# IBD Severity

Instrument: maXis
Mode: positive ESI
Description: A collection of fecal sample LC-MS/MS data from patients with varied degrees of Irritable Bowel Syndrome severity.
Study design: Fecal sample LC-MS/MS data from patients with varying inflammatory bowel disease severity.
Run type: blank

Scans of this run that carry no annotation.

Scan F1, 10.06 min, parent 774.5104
strong (>30%): 774.511
medium (5-30%): 293.109 334.161 696.505 714.488 772.488
weak (<5%): 117.094 125.138 159.083 185.078 204.144 233.175 267.119 283.123 295.110 307.176 311.152 316.154 321.124 321.192 332.144 352.180 369.218 415.208 455.233 602.358 718.479 772.393

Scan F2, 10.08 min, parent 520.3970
strong (>30%): 191.102 250.143 278.135 296.146
medium (5-30%): 163.105 181.083 190.123 208.135 209.114 232.130 251.145 279.141 297.152 408.272 409.280 520.393
weak (<5%): 111.045 137.134 149.094 173.099 192.106 252.153 291.116 319.223 321.177 351.165 362.268 503.266

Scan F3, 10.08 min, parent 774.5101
strong (>30%): 774.510
medium (5-30%): 295.113 334.160 352.173 714.491 715.487 772.491
weak (<5%): 117.091 131.088 137.055 196.125 197.113 209.076 210.124 281.140 288.140 288.165 316.145 335.172 350.155 353.189 387.151 425.209 469.212 602.360 658.434 662.390 713.485

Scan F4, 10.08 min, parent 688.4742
strong (>30%): 688.472
medium (5-30%): 121.102 179.062 183.065 184.074 219.100 224.082 235.127 239.093 251.124 271.151 292.230 307.153 308.140 309.128 326.168 327.170 383.210 427.232 576.356 626.437 628.448 686.455
weak (<5%): 211.129 234.146 267.119 333.127 480.353

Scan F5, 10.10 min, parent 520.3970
strong (>30%): 250.143
medium (5-30%): 149.098 190.122 191.104 192.113 209.116 232.132 251.144 278.137 296.148 520.399
weak (<5%): 99.043 121.101 145.104 148.071 163.108 173.095 181.082 181.125 208.133 210.121 219.097 237.110 279.159 291.187 297.156 363.276 408.266

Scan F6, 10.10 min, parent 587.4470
strong (>30%): 177.087
medium (5-30%): 178.092 193.119 211.060 213.074 281.173 309.203 337.231 441.315
weak (<5%): 123.041 167.074 181.084 183.063 191.069 191.104 193.049 194.123 197.075 207.134 209.075 209.154 214.080 221.114 223.107 237.142 338.234 381.262 469.345

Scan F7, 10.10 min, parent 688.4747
strong (>30%): 688.472
medium (5-30%): 105.055 181.081 251.092 253.105 255.124 294.242 308.148 329.155 385.182 576.350 628.445 686.441
weak (<5%): 137.055 184.076 195.095 223.092 237.103 267.122 268.123 295.149 325.159 332.143 341.153 401.213 516.327 547.230 686.372

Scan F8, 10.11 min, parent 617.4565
strong (>30%): 177.087
medium (5-30%): 178.088 193.119 265.177 281.169 309.202 337.232 441.314 615.475
weak (<5%): 123.039 137.055 150.057 151.073 153.054 179.098 194.127 197.080 209.074 221.108 253.100 304.192 310.205 313.127 334.965 338.237 345.215 615.358 615.433

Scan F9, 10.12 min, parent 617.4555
strong (>30%): 177.087
medium (5-30%): 137.056 178.091 181.086 193.119 194.121 221.113 237.148 265.174 281.169 309.201 337.233 345.212 615.484
weak (<5%): 96.058 179.070 179.102 227.087 249.148 265.101 297.194 304.189 310.203 320.227 346.217 369.265 371.163 441.310

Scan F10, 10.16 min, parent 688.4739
strong (>30%): 688.473
medium (5-30%): 251.090 308.147 516.327 576.343 628.454 629.456 686.458
weak (<5%): 184.071 195.102 234.143 244.131 249.106 262.141 269.102 280.153 290.139 306.129 307.145 309.149 310.154 325.163 326.161 404.194 517.329 577.356 630.459 632.453

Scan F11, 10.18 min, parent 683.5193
strong (>30%): 308.147
medium (5-30%): 137.060 193.087 197.078 209.076 211.096 216.142 234.149 244.133 251.092 262.144 263.142 272.123 278.143 280.151 288.122 290.138 291.136 306.134 309.148 326.161 349.192 362.196 364.206 382.225 519.356
weak (<5%): 237.109 265.074

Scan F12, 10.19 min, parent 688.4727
strong (>30%): 688.473
medium (5-30%): 251.090 308.148 309.151 516.327 576.343 628.453 629.452 686.453
weak (<5%): 195.100 216.101 244.131 252.096 262.138 263.152 264.264 280.153 288.118 290.140 305.173 326.158 404.195 433.261 464.224 517.332 572.389 574.327 577.354

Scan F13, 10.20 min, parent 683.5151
strong (>30%): 308.148
medium (5-30%): 123.042 183.063 193.078 244.135 251.086 251.111 262.142 280.151 290.139 306.137 307.133 309.149 325.157 382.210 519.364
weak (<5%): 164.080 195.095 216.140 224.092 264.266 273.130 281.154 291.137 326.154 367.211 381.185 400.238

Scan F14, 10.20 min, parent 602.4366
strong (>30%): 490.310 602.435
medium (5-30%): 123.041 179.098 207.062 209.078 225.069 277.213 283.106 341.155 376.179 378.179 488.297 493.389 600.420
weak (<5%): 99.042 132.096 161.061 191.106 195.106 244.130 251.139 290.138 313.152 329.162 354.158 355.213 513.784

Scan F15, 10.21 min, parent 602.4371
strong (>30%): 490.311 602.439
medium (5-30%): 123.045 181.084 378.183 488.307 491.315 600.430
weak (<5%): 119.082 179.069 183.063 197.078 207.065 209.074 211.091 225.081 233.128 249.111 255.112 261.179 281.137 314.167 347.171 361.199 376.169 489.296 493.272 599.469

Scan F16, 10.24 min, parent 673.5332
strong (>30%): 309.259 355.261
medium (5-30%): 123.039 137.056 181.084 189.165 197.078 200.096 201.162 215.183 223.093 246.077 264.126 265.140 265.247 283.118 284.290 311.146 337.252 338.256 356.263 357.276 373.274 409.190 511.255 610.476 615.466 671.519

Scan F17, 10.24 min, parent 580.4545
strong (>30%): 262.108 264.119
medium (5-30%): 111.122 137.135 163.113 168.098 190.122 191.066 192.136 193.142 209.076 218.116 220.095 225.073 235.123 236.124 237.111 239.150 246.112 251.096 253.102 265.122 280.113 282.134 295.110 307.152 323.142 353.159

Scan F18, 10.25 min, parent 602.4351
strong (>30%): 490.311 602.433
medium (5-30%): 378.184 488.294 491.309 600.415
weak (<5%): 81.069 123.043 181.083 182.083 183.063 193.082 195.100 197.073 205.085 207.060 209.076 225.074 225.107 227.089 228.092 239.083 267.082 321.126 370.231 376.166 489.296 492.312

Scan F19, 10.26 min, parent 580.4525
strong (>30%): 190.121 192.138 236.123 262.108 264.121
medium (5-30%): 123.038 137.058 155.067 162.124 163.108 165.126 168.098 191.116 195.098 209.074 218.114 220.095 234.105 237.112 238.103 238.141 239.098 251.125 265.120 282.128 283.132 293.099 295.112

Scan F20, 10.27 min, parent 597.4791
strong (>30%): 264.120
medium (5-30%): 107.050 109.102 122.043 123.042 163.111 168.099 179.070 190.120 192.136 193.081 205.078 216.107 220.092 221.112 223.091 236.130 240.091 262.104 265.124 268.117 275.091 277.185 279.123 280.116 282.132 376.158 488.292

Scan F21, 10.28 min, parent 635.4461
strong (>30%): 633.431 635.448
medium (5-30%): 107.049 123.040 123.122 165.085 181.082 193.078 221.114 223.095 234.113 243.066 263.124 278.188 295.112 313.181 319.115 323.151 335.216 337.161 357.285 363.176 406.293 409.205 521.307 522.300 523.317 524.321

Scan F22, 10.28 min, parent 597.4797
strong (>30%): 264.122
medium (5-30%): 149.031 150.087 150.127 185.085 190.125 192.141 207.107 209.083 218.114 236.124 237.114 262.107 265.124 266.129 281.171 282.138 283.131 291.129 293.162 295.147 297.127 325.165 341.158 376.173 409.206 488.297 595.457

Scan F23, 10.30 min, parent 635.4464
strong (>30%): 633.435 635.445
medium (5-30%): 109.103 137.057 141.052 156.141 181.086 203.140 207.108 237.143 241.059 247.138 251.118 255.114 261.115 293.090 293.135 307.166 325.158 329.153 335.260 369.188 411.208 417.217 504.292 521.316 523.330 633.359

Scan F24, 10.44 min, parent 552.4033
strong (>30%): 148.038 166.049 550.632
medium (5-30%): 99.044 121.062 122.107 123.037 137.062 167.054 168.056 195.073 195.105 209.079 221.117 231.093 237.109 247.141 251.089 253.146 263.162 278.180 281.130 295.110 295.147 307.151 310.133 333.204 395.181

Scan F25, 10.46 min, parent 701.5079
strong (>30%): 701.512
medium (5-30%): 123.041 134.075 135.103 183.062 184.069 190.116 207.095 221.117 237.106 255.114 277.266 279.153 313.159 329.152 349.161 355.237 367.209 372.183 376.181 377.237 382.223 385.188 401.170 459.329 467.359 574.499 623.371

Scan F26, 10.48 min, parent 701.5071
strong (>30%): 701.512
medium (5-30%): 118.091 123.042 137.057 181.083 195.101 196.072 197.081 221.115 224.092 225.069 253.139 255.116 267.124 309.168 341.163 351.175 354.213 375.179 376.186 381.150 403.188 459.310 589.383
weak (<5%): 124.043 189.038 277.181 457.403

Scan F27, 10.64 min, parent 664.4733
strong (>30%): 278.138 552.346 664.476
medium (5-30%): 137.055 138.064 147.085 190.083 195.095 234.148 235.140 239.098 260.127 262.148 290.212 324.142 325.148 335.209 345.159 372.243 418.308 440.221 446.330 492.333 508.358 553.349 608.404 661.472 662.489

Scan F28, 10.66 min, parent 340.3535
strong (>30%): 340.355
medium (5-30%): 81.073 88.078 97.064 97.101 109.102 117.109 121.099 123.078 123.120 178.125 181.086 209.073 237.124
weak (<5%): 130.121 205.195 247.210

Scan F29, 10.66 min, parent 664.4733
strong (>30%): 552.350 664.468
medium (5-30%): 133.103 136.049 197.079 204.091 234.146 242.127 245.130 260.124 306.132 307.151 309.168 319.223 324.136 344.181 380.199 390.257 440.227 441.228 492.329 507.341 511.344 550.369 553.346 554.363 661.471 662.492

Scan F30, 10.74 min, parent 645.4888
strong (>30%): 177.086 193.119 337.229
medium (5-30%): 178.092 181.076 197.074 209.081 211.093 265.171 309.199 329.155 355.234
weak (<5%): 113.056 136.038 179.073 183.063 194.119 221.114 253.126 255.107 341.149 353.284 365.180 370.192 373.200 469.334 469.370 543.413

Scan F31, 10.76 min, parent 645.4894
strong (>30%): 177.087
medium (5-30%): 178.089 193.119 194.125 265.177 309.203 337.231 338.239 469.353
weak (<5%): 123.040 137.055 138.062 153.088 179.105 181.086 191.102 195.093 209.153 221.107 249.146 255.124 325.244 327.129 329.148 335.177 398.290 425.328 643.534

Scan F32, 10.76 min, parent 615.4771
strong (>30%): 177.088 193.118
medium (5-30%): 178.092 241.068 309.199 337.233 469.349
weak (<5%): 123.044 137.060 153.055 181.081 191.104 194.119 195.101 197.077 209.079 209.147 221.117 223.059 237.143 253.104 255.122 265.173 280.118 310.210 341.163 397.186 497.380

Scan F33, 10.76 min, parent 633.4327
strong (>30%): 633.431
medium (5-30%): 107.011 153.054 169.049 171.062 187.036 191.074 197.077 205.185 223.056 223.133 241.072 242.071 283.108 311.144 313.155 318.180 321.160 329.164 365.149 393.282 409.185 521.307 523.318 524.337 571.518 579.389 631.467

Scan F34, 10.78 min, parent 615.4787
strong (>30%): 177.088 193.119
medium (5-30%): 178.090 194.121 309.203 337.234 469.351
weak (<5%): 151.076 169.049 179.106 181.083 191.104 195.063 195.105 197.081 209.081 209.147 221.117 223.062 241.068 249.149 253.103 265.179 325.238 329.158 338.239 470.353 497.377

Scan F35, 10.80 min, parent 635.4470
strong (>30%): 633.430 635.447
medium (5-30%): 123.041 329.156 409.175 521.308 522.311 523.324 524.326
weak (<5%): 86.100 99.044 178.097 181.081 183.063 195.098 207.099 221.114 233.085 237.111 255.128 293.167 305.129 337.156 349.145 359.210 391.235 463.368 525.325

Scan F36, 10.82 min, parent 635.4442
strong (>30%): 633.430 635.443
medium (5-30%): 195.099 203.139 521.301 522.313 523.327
weak (<5%): 96.057 101.119 164.151 175.151 179.066 179.111 181.083 193.075 249.106 263.161 279.155 293.129 295.150 303.046 328.182 329.151 351.174 391.181 420.281 421.417 467.267

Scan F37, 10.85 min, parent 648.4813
strong (>30%): 177.088 190.124 286.143 322.163 378.228
medium (5-30%): 138.059 176.109 181.090 188.108 191.124 193.121 195.093 226.124 244.130 245.117 263.126 276.151 287.147 304.153 305.154 319.222 329.155 360.218 361.216 379.230 406.219 464.321 490.358

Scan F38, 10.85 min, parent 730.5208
strong (>30%): 730.518
medium (5-30%): 179.103 181.080 182.089 193.084 197.078 218.092 223.091 228.090 234.131 239.084 253.103 255.119 283.116 307.152 329.155 329.201 341.156 351.174 369.190 384.206 396.168 397.182 413.185 421.212 425.222 452.330 728.494

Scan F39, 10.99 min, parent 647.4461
strong (>30%): 190.121 229.068 286.141 304.149 535.322 647.440
medium (5-30%): 139.072 165.055 181.084 193.047 211.056 245.112 251.123 255.112 276.161 281.137 287.143 294.129 305.154 322.158 323.160 327.179 350.154 378.227 416.283 423.193 434.281 587.413

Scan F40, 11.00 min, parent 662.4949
strong (>30%): 550.369 662.497
medium (5-30%): 111.080 123.038 137.088 140.046 160.118 165.054 181.081 195.096 197.080 209.083 210.157 221.113 256.127 271.090 313.160 343.167 381.187 393.193 420.312 438.239 439.227 444.285 497.198 551.322 551.363 575.337

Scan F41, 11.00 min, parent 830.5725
strong (>30%): 830.570
medium (5-30%): 101.095 123.040 123.084 137.056 149.087 162.024 197.077 251.089 255.120 279.125 297.100 297.131 311.153 334.167 345.150 355.071 382.202 441.209 446.249 463.216 469.242 493.352 495.340 525.154 770.544 771.563 828.550

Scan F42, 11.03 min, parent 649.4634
strong (>30%): 647.445 649.464
medium (5-30%): 190.121 213.074 235.132 286.142 287.140 304.152 322.163 329.155 350.154 535.325 537.335 589.443
weak (<5%): 195.062 197.077 211.057 211.089 214.079 229.068 245.128 276.156 294.130 323.169 363.175 366.200 406.218 518.343

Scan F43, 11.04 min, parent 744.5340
strong (>30%): 744.540
medium (5-30%): 121.061 135.083 137.053 181.083 183.061 195.095 197.074 223.065 234.142 235.093 235.124 239.125 253.102 255.111 309.163 311.147 369.185 372.198 378.260 383.194 385.183 397.181 423.174 425.208 632.408 633.410 742.515

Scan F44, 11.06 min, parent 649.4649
strong (>30%): 649.463
medium (5-30%): 190.123 213.074 255.118 286.141 304.152 425.214 477.324 537.339 538.343 589.438 647.448
weak (<5%): 139.074 167.069 188.114 195.067 211.060 214.085 229.074 305.157 322.163 329.153 378.227 426.213 434.288 490.356 535.324 590.454

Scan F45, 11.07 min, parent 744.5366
strong (>30%): 744.539
medium (5-30%): 141.088 179.070 181.083 183.062 209.077 211.089 235.134 253.142 255.128 307.150 308.153 313.162 365.165 369.193 387.191 630.399 633.411 742.516
weak (<5%): 116.076 122.062 253.101 271.104 280.154 281.121 327.134 441.209 686.581

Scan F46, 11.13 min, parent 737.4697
strong (>30%): 737.471
medium (5-30%): 137.058 177.084 181.088 207.095 264.127 306.128 308.143 393.183
weak (<5%): 123.036 139.032 183.067 233.152 237.104 262.140 283.126 291.127 299.145 323.157 326.157 335.182 351.206 367.197 384.203 392.234 395.202 443.258 734.503

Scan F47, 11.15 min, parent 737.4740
strong (>30%): 737.474
medium (5-30%): 308.152
weak (<5%): 113.063 121.098 157.087 195.096 196.103 209.071 210.058 235.130 239.124 249.171 262.140 283.113 290.144 298.133 309.147 341.150 345.174 351.163 376.112 379.210 397.194 399.193 447.236 519.231 733.456 735.419

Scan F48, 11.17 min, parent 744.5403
strong (>30%): 744.538
medium (5-30%): 193.082 308.149 632.415 684.520 742.520
weak (<5%): 123.042 179.105 181.083 197.077 209.077 216.137 234.162 253.145 272.128 279.117 290.131 305.163 306.129 309.146 385.185 397.152 570.404 572.390 573.398 636.411 682.505 685.511

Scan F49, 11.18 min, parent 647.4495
strong (>30%): 647.451
medium (5-30%): 123.042 179.106 181.089 193.046 195.062 195.104 209.078 211.058 213.073 221.121 221.158 223.091 255.121 285.129 327.136 329.154 333.131 351.181 363.178 391.284 423.197 475.304 476.308 535.327 536.328 587.433
weak (<5%): 250.141

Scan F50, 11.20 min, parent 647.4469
strong (>30%): 211.058 647.446
medium (5-30%): 138.064 168.066 183.063 193.048 197.082 211.092 212.058 213.079 223.090 251.118 255.115 267.112 279.153 281.098 299.168 339.177 363.181 423.177 474.289 475.299 476.302 477.241 535.322 585.506 587.419 591.395

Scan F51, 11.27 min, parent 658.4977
strong (>30%): 544.360 656.482 658.498
medium (5-30%): 123.042 151.070 177.111 180.073 193.082 197.079 209.079 211.091 223.094 225.074 237.106 251.122 267.119 272.152 279.161 293.169 298.221 307.188 309.173 313.162 355.161 361.160 381.183 432.234 546.373
